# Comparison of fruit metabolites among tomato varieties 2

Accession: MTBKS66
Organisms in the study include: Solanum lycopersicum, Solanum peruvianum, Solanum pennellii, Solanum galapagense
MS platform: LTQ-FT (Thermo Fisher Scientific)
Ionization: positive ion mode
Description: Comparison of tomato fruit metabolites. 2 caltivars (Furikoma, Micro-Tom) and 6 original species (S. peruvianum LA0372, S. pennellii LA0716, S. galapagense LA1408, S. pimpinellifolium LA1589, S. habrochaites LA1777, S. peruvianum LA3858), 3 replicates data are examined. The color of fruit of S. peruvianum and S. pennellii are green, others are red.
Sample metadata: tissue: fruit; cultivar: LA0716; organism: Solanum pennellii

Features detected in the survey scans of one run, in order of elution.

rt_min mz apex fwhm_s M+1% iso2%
49.82 1023.703 2.4e4 23 - -
49.82 1024.642 1.3e4 11 - -
49.86 1005.648 1.7e5 19 45 13
49.86 485.305 3.3e4 25 - -
49.86 309.999 2.9e4 21 - -
49.86 1061.586 2.3e4 23 - -
49.86 1240.828 1.4e4 21 - -
49.89 391.285 2.8e4 13 - -
49.89 570.460 2.0e4 20 - -
49.89 266.233 1.5e4 22 - -
49.96 738.511 5.4e4 35 - -
49.96 249.206 1.6e4 21 - -
49.99 376.035 8.8e4 42 - -
49.99 716.527 3.9e4 40 - -
49.99 1119.731 2.6e4 12 - -
49.99 235.185 1.5e4 16 - -
49.99 1041.638 1.3e4 10 - -
49.99 394.354 1.2e4 27 - -
50.02 236.184 9.6e4 8 - -
50.02 609.271 7.7e4 16 33 -
50.02 381.037 2.9e4 72 - -
50.02 740.529 2.7e4 50 - -
50.02 810.399 1.9e4 18 - -
50.02 526.433 1.9e4 25 - -
50.02 1123.644 1.8e4 14 - -
50.02 760.589 1.6e4 33 - -
50.02 380.037 1.5e4 16 - -
50.02 798.615 1.3e4 51 - -
50.06 756.560 1.3e5 116 41 -
50.06 377.043 8.7e4 40 - -
50.06 376.043 4.4e4 33 - -
50.06 1125.618 3.7e4 18 60 -
50.06 772.480 3.0e4 23 43 -
50.06 457.282 2.2e4 30 - -
50.09 379.040 8.5e4 57 - -
50.09 499.329 7.1e4 29 - -
50.09 811.923 1.4e4 29 - -
50.12 810.420 1.2e5 33 83 -
50.12 540.949 4.6e4 27 - -
50.15 810.900 1.2e4 29 - -
